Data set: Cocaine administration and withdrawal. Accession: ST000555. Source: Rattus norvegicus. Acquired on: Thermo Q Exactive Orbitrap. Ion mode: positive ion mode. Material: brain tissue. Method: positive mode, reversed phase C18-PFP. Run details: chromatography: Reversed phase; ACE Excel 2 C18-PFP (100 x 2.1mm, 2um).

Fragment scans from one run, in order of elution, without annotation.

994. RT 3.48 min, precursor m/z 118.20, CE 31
{"ms2": [[72.12, 100]]}

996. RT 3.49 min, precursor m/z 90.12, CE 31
{"ms2": [[57.13, 4], [58.45, 3], [59.54, 4], [60.90, 8], [61.85, 99], [72.05, 100], [73.07, 4], [90.11, 6]]}

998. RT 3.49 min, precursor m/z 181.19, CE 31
{"ms2": [[132.34, 5], [133.13, 58], [134.14, 100], [135.12, 26], [149.06, 5], [161.08, 2], [162.07, 3]]}

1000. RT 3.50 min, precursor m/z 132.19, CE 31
{"ms2": [[86.12, 100]]}

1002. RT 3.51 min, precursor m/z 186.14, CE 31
{"ms2": [[71.14, 3], [95.01, 2], [99.21, 2], [101.09, 2], [107.32, 3], [110.04, 77], [111.14, 17], [114.20, 3], [115.15, 2], [120.12, 2], [123.20, 19], [125.04, 4], [126.12, 11], [127.01, 3], [128.27, 2], [129.08, 6], [138.21, 6], [139.15, 19], [140.12, 21], [141.06, 12], [142.00, 3], [143.11, 9], [144.17, 3], [149.18, 8], [150.36, 4], [151.14, 12], [153.09, 8], [154.07, 6], [155.12, 3], [157.02, 25], [158.12, 10], [159.05, 5], [167.05, 100], [168.28, 62], [169.04, 93], [170.11, 12]]}

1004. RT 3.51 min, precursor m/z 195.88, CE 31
{"ms2": [[151.11, 5], [154.10, 3], [163.29, 16], [163.99, 100], [167.15, 2], [177.08, 7], [178.08, 10], [179.05, 3]]}

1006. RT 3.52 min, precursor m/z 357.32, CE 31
{"ms2": [[340.20, 91], [348.60, 100], [349.29, 2]]}

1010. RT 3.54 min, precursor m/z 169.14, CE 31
{"ms2": [[107.14, 3], [109.13, 3], [123.18, 5], [137.01, 11], [141.19, 10], [150.15, 86], [151.11, 100]]}

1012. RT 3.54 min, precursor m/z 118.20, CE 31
{"ms2": [[72.15, 100]]}

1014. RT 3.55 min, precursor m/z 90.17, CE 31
{"ms2": [[58.24, 3], [59.29, 3], [60.32, 5], [61.52, 34], [62.18, 55], [72.14, 100], [73.13, 5], [90.34, 3]]}

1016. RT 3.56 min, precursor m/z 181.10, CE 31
{"ms2": [[132.23, 4], [133.13, 63], [134.15, 100], [135.17, 23], [148.95, 22], [160.97, 2], [162.00, 4], [163.05, 6]]}

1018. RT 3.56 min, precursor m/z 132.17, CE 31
{"ms2": [[86.20, 100]]}

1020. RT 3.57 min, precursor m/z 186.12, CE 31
{"ms2": [[76.24, 2], [82.96, 3], [97.06, 2], [100.13, 2], [101.11, 2], [107.20, 3], [110.06, 82], [111.15, 11], [116.15, 2], [123.17, 16], [124.04, 3], [125.19, 5], [126.19, 8], [127.28, 2], [129.22, 2], [138.16, 5], [139.08, 19], [140.12, 21], [141.05, 11], [142.06, 3], [143.11, 10], [144.23, 4], [149.23, 11], [150.13, 3], [151.12, 10], [153.02, 8], [153.95, 4], [154.98, 4], [157.05, 21], [158.11, 7], [159.15, 5], [167.10, 100], [168.27, 42], [169.05, 60], [170.06, 12], [186.15, 2]]}

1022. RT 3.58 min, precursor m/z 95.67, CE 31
{"ms2": [[62.99, 3], [67.18, 100], [68.09, 10], [69.09, 3], [80.23, 6]]}

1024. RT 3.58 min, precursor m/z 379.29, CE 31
{"ms2": [[244.10, 2], [245.17, 3], [273.61, 3], [362.14, 82], [362.82, 3], [370.64, 100]]}

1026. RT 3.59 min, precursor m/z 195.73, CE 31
{"ms2": [[89.16, 2], [133.15, 3], [135.18, 2], [148.99, 3], [150.23, 2], [151.05, 5], [154.16, 3], [163.29, 17], [164.00, 100], [167.13, 3], [168.18, 3], [177.10, 9], [178.05, 10], [179.15, 2], [181.75, 2]]}

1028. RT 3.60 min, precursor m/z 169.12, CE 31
{"ms2": [[123.15, 4], [136.96, 11], [141.15, 8], [150.10, 83], [151.10, 100]]}

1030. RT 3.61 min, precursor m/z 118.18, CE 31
{"ms2": [[72.13, 100]]}

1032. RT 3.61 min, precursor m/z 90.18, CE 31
{"ms2": [[58.05, 3], [59.44, 5], [60.99, 16], [61.99, 70], [72.05, 100]]}

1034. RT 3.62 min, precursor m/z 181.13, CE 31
{"ms2": [[132.24, 4], [133.14, 59], [134.14, 100], [135.09, 22], [148.97, 24], [161.99, 4], [163.10, 7]]}

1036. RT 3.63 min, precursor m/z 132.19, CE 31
{"ms2": [[86.14, 100]]}

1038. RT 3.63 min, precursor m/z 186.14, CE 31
{"ms2": [[71.20, 2], [84.98, 2], [107.16, 2], [110.06, 79], [111.17, 9], [113.06, 2], [123.18, 14], [125.15, 5], [126.09, 11], [127.20, 2], [129.09, 3], [138.05, 6], [139.11, 19], [140.15, 12], [141.04, 11], [142.09, 5], [142.97, 8], [144.06, 9], [149.06, 8], [150.15, 3], [151.08, 11], [152.96, 7], [154.07, 6], [154.95, 4], [157.08, 18], [158.09, 9], [159.12, 3], [167.05, 93], [168.26, 50], [169.06, 100], [170.06, 11]]}

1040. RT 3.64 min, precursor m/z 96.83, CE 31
{"ms2": [[55.14, 84], [67.06, 16], [67.83, 3], [69.14, 88], [79.06, 100], [79.68, 3], [96.98, 12]]}

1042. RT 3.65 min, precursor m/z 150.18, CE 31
{"ms2": [[104.21, 4], [107.07, 73], [108.17, 4], [121.15, 11], [122.11, 21], [123.08, 95], [130.10, 13], [131.09, 84], [132.13, 100], [133.16, 46], [150.08, 16]]}

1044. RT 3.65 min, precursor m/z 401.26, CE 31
{"ms2": [[251.57, 4], [295.42, 4], [383.56, 3], [384.20, 89], [392.68, 100]]}

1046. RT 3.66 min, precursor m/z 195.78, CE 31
{"ms2": [[149.21, 2], [151.09, 4], [154.15, 2], [163.18, 10], [163.97, 100], [167.07, 2], [177.06, 7], [178.05, 10]]}

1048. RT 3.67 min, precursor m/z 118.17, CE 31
{"ms2": [[72.12, 100]]}

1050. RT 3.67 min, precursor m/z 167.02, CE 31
{"ms2": [[107.13, 5], [109.10, 2], [111.17, 2], [120.11, 58], [121.10, 17], [123.13, 5], [125.15, 3], [134.94, 100], [138.16, 10], [139.11, 8], [148.20, 6], [149.07, 42], [150.12, 34], [152.90, 4]]}

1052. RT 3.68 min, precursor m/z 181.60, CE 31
{"ms2": [[133.18, 48], [134.15, 100], [135.13, 36], [136.14, 4], [140.16, 7], [148.98, 13], [150.15, 4], [161.01, 2], [162.03, 3], [163.11, 5], [164.12, 2]]}

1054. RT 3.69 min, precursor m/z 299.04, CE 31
{"ms2": [[150.12, 100]]}

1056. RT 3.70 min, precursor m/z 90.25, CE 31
{"ms2": [[60.39, 3], [61.41, 18], [62.11, 73], [72.14, 100], [73.17, 5], [90.25, 4]]}

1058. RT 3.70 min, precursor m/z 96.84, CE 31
{"ms2": [[55.20, 42], [69.17, 64], [79.17, 100], [97.02, 9]]}

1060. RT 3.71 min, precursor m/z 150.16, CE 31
{"ms2": [[107.17, 4], [122.16, 17], [123.17, 14], [130.04, 16], [131.08, 87], [132.08, 100], [133.08, 11], [148.33, 3], [150.18, 26]]}

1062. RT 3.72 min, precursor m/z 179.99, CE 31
{"ms2": [[59.07, 3], [119.08, 11], [120.08, 2], [121.15, 14], [132.13, 8], [133.15, 41], [134.19, 27], [135.17, 5], [147.01, 2], [151.12, 6], [152.16, 5], [161.10, 70], [162.29, 22], [163.12, 100]]}

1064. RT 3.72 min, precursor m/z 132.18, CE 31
{"ms2": [[86.15, 100]]}

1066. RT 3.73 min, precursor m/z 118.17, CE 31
{"ms2": [[72.10, 100]]}

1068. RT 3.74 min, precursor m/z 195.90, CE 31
{"ms2": [[148.97, 2], [151.04, 4], [163.37, 14], [163.99, 100], [167.11, 4], [177.03, 7], [178.09, 7], [179.07, 5]]}

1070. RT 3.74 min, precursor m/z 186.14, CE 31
{"ms2": [[77.06, 3], [95.14, 3], [97.22, 2], [104.14, 3], [110.08, 80], [111.16, 12], [114.10, 2], [115.10, 2], [120.07, 4], [121.17, 2], [123.11, 22], [125.13, 10], [126.05, 8], [127.19, 4], [129.24, 2], [138.14, 7], [139.16, 19], [140.17, 15], [141.12, 8], [142.09, 3], [143.09, 11], [144.19, 2], [149.19, 11], [150.25, 3], [151.13, 15], [153.14, 9], [154.06, 11], [155.08, 3], [156.15, 3], [157.14, 17], [158.13, 12], [159.07, 3], [167.09, 100], [168.28, 54], [169.05, 93], [170.11, 19]]}

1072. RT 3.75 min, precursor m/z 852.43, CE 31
{"ms2": [[431.20, 10], [559.28, 7], [631.80, 22], [636.26, 7], [637.38, 7], [654.34, 8], [655.49, 8], [664.79, 8], [672.55, 19], [680.04, 8], [680.93, 8], [729.39, 28], [730.14, 19], [746.87, 17], [756.09, 97], [757.02, 21], [759.61, 18], [779.59, 50], [780.48, 25], [782.33, 9], [783.09, 8], [786.23, 18], [789.11, 100], [790.06, 22], [798.46, 9], [808.24, 9], [811.44, 10], [812.11, 30], [817.61, 7], [828.84, 7], [831.08, 7], [834.43, 64], [835.27, 16], [836.60, 9], [838.45, 12], [839.71, 24]]}

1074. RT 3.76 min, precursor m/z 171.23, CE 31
{"ms2": [[72.11, 12], [89.08, 100], [152.09, 3], [153.05, 3]]}
